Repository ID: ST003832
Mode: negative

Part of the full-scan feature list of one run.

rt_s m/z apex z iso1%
577 129.020 5.6e6 - -
577 175.035 2.8e6 - -
577 83.014 7.8e5 - -
577 390.082 5.3e5 - -
577 104.036 5.2e5 - -
579 154.999 6.5e5 - -
580 161.010 9.0e5 - -
580 893.228 7.3e5 - -
580 112.988 7.2e5 - -
582 534.123 3.8e6 1 17
582 147.043 6.6e5 - -
582 110.025 5.0e5 - -
583 358.092 5.2e5 1 20
583 146.046 7.5e7 1 6
583 128.036 9.1e6 1 7
583 152.060 9.7e5 - -
583 201.022 6.0e5 - -
585 102.056 1.0e6 - -
586 367.053 1.2e7 1 14
586 135.030 7.9e6 - -
586 182.059 3.2e6 1 7
586 168.044 4.9e5 - -
588 96.970 3.6e6 - -
588 244.060 2.4e6 1 8
592 174.041 1.3e7 1 5
592 175.018 1.4e6 - -
593 135.030 9.8e6 - -
593 319.049 2.8e6 1 12
593 279.053 1.5e6 - -
593 318.052 6.9e5 - -
593 130.051 6.5e5 - -
593 71.014 6.2e5 - -
593 261.073 5.1e5 - -
595 132.030 5.7e6 1 5
595 75.009 1.0e6 - -
595 137.041 9.5e5 - -
595 112.988 6.2e5 - -
598 147.030 7.7e6 - -
598 375.039 2.9e6 - -
598 145.015 2.0e6 - -
598 361.023 6.3e5 - -
600 347.039 8.5e5 1 11
602 171.007 2.3e6 1 4
602 277.057 1.8e6 - -
604 75.009 2.1e6 1 3
605 164.057 1.1e6 - -
607 426.023 1.8e6 1 11
613 111.009 1.7e6 - -
613 115.004 1.5e6 - -
613 89.025 1.1e6 - -
614 147.030 1.5e7 - -
614 385.063 6.9e6 1 14
614 339.058 6.1e5 1 15
616 210.034 5.3e5 - -
617 606.076 2.4e6 - -
617 393.049 1.9e6 - -
617 391.033 1.5e6 - -
617 425.039 6.3e5 1 13
617 392.053 5.0e5 - -
617 191.020 2.0e7 1 7
617 117.019 3.5e6 1 4
617 87.009 3.3e6 - -
617 409.044 2.6e6 - -
617 427.055 2.3e6 1 14
617 89.025 1.3e6 1 4
617 408.048 6.6e5 - -
617 426.058 5.6e5 - -
618 607.074 3.0e6 1 55
619 129.020 1.0e7 1 6
619 209.031 7.3e6 - -
619 111.009 2.0e6 - -
619 148.034 9.1e5 1 18
620 135.030 6.0e6 - -
620 99.009 1.8e6 - -
620 419.069 1.1e6 - -
622 291.084 6.9e5 - -
623 111.009 1.9e6 1 7
623 401.058 1.5e6 1 14
623 383.048 1.0e6 - -
623 247.031 5.6e5 - -
625 101.025 1.3e6 - -
626 75.009 6.7e5 - -
635 145.015 1.9e6 - -
635 163.025 1.9e6 - -
637 75.009 1.2e6 - -
637 117.019 1.0e6 - -
640 175.025 3.9e7 - -
646 351.058 8.3e5 - -
646 319.049 7.3e5 1 11
646 359.044 7.0e5 1 13
646 279.054 5.4e5 - -
646 179.056 1.3e7 1 7
646 134.018 1.1e6 - -
646 161.046 6.8e5 1 7
647 89.025 9.4e5 1 4
649 94.981 3.3e6 - -
650 317.033 1.7e6 1 11
650 361.023 1.5e6 1 13
650 309.047 1.1e6 1 13
650 177.004 1.0e6 1 6
650 275.022 7.5e5 1 14
652 133.014 4.0e7 1 5
652 105.019 4.3e6 1 3
652 115.004 3.3e6 1 4
652 363.002 5.6e5 1 13
654 319.012 1.0e6 1 10
658 380.065 5.4e5 1 12
658 393.013 3.1e6 1 13
658 349.023 1.5e6 1 11
658 392.017 7.8e5 - -
658 145.015 6.4e5 - -
661 135.030 8.0e7 - -
664 527.958 1.6e6 1 29
664 505.989 1.2e7 1 11
664 117.019 1.4e6 1 4
664 263.476 1.2e6 - -
664 426.021 1.0e6 - -
664 264.473 6.5e5 2 18
666 135.024 1.7e6 - -
666 135.023 5.8e5 - -
666 737.980 5.8e5 - -
667 136.033 1.4e7 - -
669 423.023 1.4e8 1 14
669 422.028 3.6e7 - -
669 456.994 3.1e6 - -
669 438.983 2.5e6 1 11
669 647.008 2.1e6 1 19
669 735.984 8.4e5 1 37
669 279.053 6.0e5 - -
670 135.030 3.2e8 - -
670 207.015 9.2e7 1 7
670 415.038 5.7e6 1 14
670 137.034 3.5e6 - -
670 117.019 1.7e6 - -
671 565.050 1.3e6 - -
672 75.009 2.4e6 - -
672 534.970 1.1e6 1 20
672 423.047 8.0e5 - -
672 87.009 5.1e5 - -
672 457.997 5.1e5 - -
673 332.063 1.9e6 1 15
673 566.047 1.8e6 - -
673 379.033 1.5e6 - -
673 135.034 1.4e6 - -
673 423.053 1.1e6 1 19
675 135.072 8.4e5 - -
676 89.025 1.5e6 - -
676 135.039 5.1e5 - -
678 99.009 8.0e5 - -
679 135.036 1.2e6 - -
679 363.038 7.9e5 - -
680 437.020 1.7e6 - -
685 135.026 1.0e6 - -
685 132.031 9.1e5 - -
685 176.033 5.6e5 - -
691 117.019 1.2e6 1 4
691 303.084 9.3e5 1 12
691 135.036 6.9e5 - -
691 134.989 5.2e5 - -
696 99.009 9.2e5 - -
696 228.997 6.1e5 - -
697 335.007 1.3e6 - -
697 351.039 1.2e6 1 13
697 129.020 1.6e6 - -
697 135.025 6.8e5 - -
699 118.999 2.1e6 1 4
705 338.067 5.1e5 1 14
706 99.009 7.9e5 1 6
708 165.041 1.8e6 - -
712 88.988 5.5e6 - -
712 425.039 1.8e6 1 13
712 89.025 9.3e5 1 4
712 267.036 5.3e5 1 9
714 165.041 4.6e6 1 6
714 209.031 3.3e6 1 6
717 88.988 1.7e7 - -
718 305.069 1.2e6 2 22
718 313.005 8.0e5 1 7
720 611.149 4.5e6 1 25
720 617.156 9.4e5 1 21
720 175.025 7.3e6 - -
720 220.940 1.7e6 1 3
723 288.950 7.4e5 - -
725 88.988 1.6e7 - -
725 210.973 8.4e5 - -
732 483.959 2.5e6 1 11
732 482.962 1.4e6 - -
734 96.960 7.6e5 - -
740 87.009 5.3e5 - -
741 191.020 2.7e7 - -
741 111.009 1.8e6 - -
745 192.024 1.9e6 - -
751 99.009 7.3e5 - -
757 89.025 7.9e5 - -
760 175.025 1.2e7 1 7
760 247.010 1.4e6 1 9
769 173.010 2.1e6 1 7
769 129.020 1.8e6 1 6
779 304.062 7.3e5 1 10
779 116.983 5.0e5 - -
786 94.981 2.1e6 - -
786 129.020 1.5e6 - -
788 116.983 9.0e5 1 3
791 524.975 5.1e5 1 12
799 349.042 5.2e5 1 13
805 189.005 2.2e6 1 7
813 94.981 2.1e6 - -
824 94.981 2.0e6 - -
827 175.025 3.3e6 - -
827 145.015 5.9e5 - -
828 127.004 1.6e6 1 5
833 94.981 2.3e6 - -
833 117.020 6.6e5 - -
836 320.063 1.1e7 1 12
836 302.053 4.2e6 1 12
836 342.045 8.6e5 1 11
836 240.052 5.7e5 1 11
842 94.981 2.2e6 - -
847 173.105 2.4e6 1 6
848 183.113 1.1e6 - -
854 117.020 5.7e5 - -
858 135.030 1.4e6 - -
868 172.958 9.2e5 - -
878 117.020 5.8e5 - -
879 94.981 2.0e6 - -
884 94.981 2.0e6 - -
898 254.982 5.0e5 1 6
901 99.009 5.7e5 - -
906 135.030 1.1e6 - -
906 173.010 6.4e5 - -
913 117.020 5.5e5 - -
917 94.981 2.0e6 - -
949 175.025 1.2e6 - -
962 175.025 1.2e6 - -
962 135.030 9.4e5 - -
962 172.958 7.5e5 - -
962 117.020 5.5e5 - -
971 172.958 7.2e5 - -
977 94.981 1.8e6 - -
979 175.025 9.5e5 - -
982 135.030 9.0e5 - -
991 117.020 5.3e5 - -
994 94.981 1.6e6 - -
1000 135.030 9.8e5 - -
1005 99.009 4.9e5 - -
1013 117.020 5.2e5 - -
1014 135.030 8.8e5 - -
1041 135.030 8.5e5 - -
1049 194.906 2.0e6 - -
1049 172.958 5.4e5 - -
1049 175.025 5.3e5 - -
1049 272.884 4.9e5 - -
1050 116.929 1.5e6 - -
1050 117.020 5.3e5 - -
1066 117.020 5.5e5 - -
1067 135.030 8.6e5 - -
1087 116.929 2.1e6 - -
1087 162.960 1.3e6 - -
1089 117.019 6.3e5 - -
1091 100.986 2.9e6 - -
1091 135.030 8.7e5 - -
1097 94.981 2.0e6 - -
1100 82.975 5.2e5 - -
1102 145.984 2.6e6 - -
1105 140.978 8.5e5 - -
1109 368.385 1.3e6 2 64
1110 665.782 3.9e6 1 10
1110 401.872 2.3e6 - -
1110 376.908 1.4e6 1 8
1110 897.711 1.1e6 - -
1110 189.943 1.1e6 - -
1110 526.829 8.4e5 - -
1110 253.928 5.8e5 - -
1111 347.887 1.7e7 1 5
1111 632.796 3.5e6 1 9
1111 559.817 3.2e6 - -
1111 771.750 2.4e6 - -
1111 314.901 1.8e6 1 5
1111 579.813 1.7e6 - -
1111 272.922 1.3e6 - -
1111 82.975 9.6e5 - -
1111 206.950 8.1e5 - -
1111 789.410 7.7e5 - -
1111 767.420 7.1e5 - -
1111 293.920 6.4e5 - -
1111 719.267 6.2e5 - -
1111 171.961 6.1e5 - -
1111 560.318 5.9e5 1 10
1111 613.302 5.9e5 - -
1111 683.445 5.8e5 - -
1111 950.695 5.7e5 1 22
1111 696.776 5.4e5 - -
1111 873.385 5.3e5 - -
1112 228.932 6.6e7 - -
1112 400.869 4.7e7 - -
1112 294.904 4.4e7 1 4
1112 440.861 1.9e7 1 5
1112 612.801 1.3e7 1 8
1112 506.833 1.2e7 - -
1112 685.780 3.1e6 - -
1112 401.371 1.4e6 - -
1112 416.900 1.2e6 - -
1113 188.940 4.1e7 - -
1113 122.968 3.4e7 1 1
1113 100.986 1.6e7 1 1
1113 367.883 1.6e7 - -
1113 824.731 8.8e6 1 9
1113 546.825 7.1e6 1 7
1113 718.766 6.0e6 1 11
1113 930.696 3.5e6 1 13
1113 145.984 3.0e6 - -
1113 738.761 3.0e6 - -
1113 791.745 2.1e6 1 18
1113 844.730 1.8e6 1 12
1113 652.792 1.5e6 - -
1113 184.968 1.3e6 - -
1113 877.715 1.1e6 1 18
1113 758.760 9.8e5 1 20
1113 402.873 9.1e5 1 15
1113 908.713 8.8e5 - -
1113 754.089 7.6e5 - -
1113 482.872 7.5e5 1 10
1113 312.915 7.4e5 - -
1113 277.925 7.3e5 - -
1113 838.064 6.9e5 - -
1113 860.055 6.4e5 - -
1113 864.725 6.3e5 - -
1113 686.282 6.1e5 - -
1113 983.680 6.0e5 - -
1113 970.690 5.5e5 - -
1113 190.944 5.1e5 - -
1113 633.298 4.9e5 2 63
1114 162.960 6.3e7 1 1
1114 334.897 4.2e7 1 4
1114 166.958 1.7e7 1 3
1114 268.925 1.2e7 1 3
1114 80.012 2.9e6 - -
1114 144.976 2.5e6 - -
1114 204.971 2.1e6 - -
1114 310.936 1.6e6 - -
1114 229.936 1.6e6 - -
1114 453.851 1.5e6 - -
1114 348.388 1.4e6 2 64
1114 202.953 1.1e6 - -
1114 96.988 1.0e6 - -
1114 230.936 1.0e6 - -
1114 164.978 8.4e5 - -
1114 732.096 7.9e5 - -
1114 802.743 7.7e5 - -
1114 359.892 6.5e5 - -
1114 124.002 6.5e5 - -
1114 666.283 6.4e5 - -
1114 187.956 5.6e5 1 22
1114 228.923 5.0e5 - -
1116 94.981 2.1e6 - -
1116 270.943 1.8e6 - -
1116 484.851 9.9e5 - -
1116 507.836 6.7e5 - -
1116 654.791 5.8e5 1 15
1116 442.866 5.8e5 - -
1117 480.854 6.4e5 1 4
1121 89.025 6.8e5 - -
1121 117.019 6.1e5 - -
1139 116.929 2.3e6 - -
1139 194.906 5.4e5 - -
1141 310.878 1.3e6 1 4
1141 350.871 8.9e5 1 4
1141 416.843 8.2e5 1 7
1142 244.906 2.0e6 1 2
1144 138.942 1.5e6 - -
1144 160.950 6.5e5 - -
1144 139.976 5.3e5 - -
1145 204.914 3.0e6 1 3
1145 178.934 1.0e6 - -
1145 432.817 5.0e5 1 6
1148 138.942 2.0e6 1 1
1148 182.932 1.4e6 1 3
1148 326.852 7.2e5 1 5
1148 129.020 5.2e5 - -
1150 260.880 1.3e6 1 2
1152 342.826 6.4e5 1 3
1156 220.888 3.3e6 1 2
1156 276.854 1.2e6 1 2
1156 129.020 5.6e5 - -
1160 358.800 6.3e5 - -
1161 116.960 6.5e6 1 1
1161 236.862 3.0e6 1 3
1161 160.950 2.4e6 1 2
1161 95.986 2.0e6 - -
1161 72.970 1.9e6 - -
1161 139.976 1.9e6 - -
1161 198.906 1.5e6 1 3
1161 154.916 1.0e6 - -
1161 292.828 5.9e5 1 3
1184 135.030 7.1e5 - -
1190 135.030 7.2e5 - -
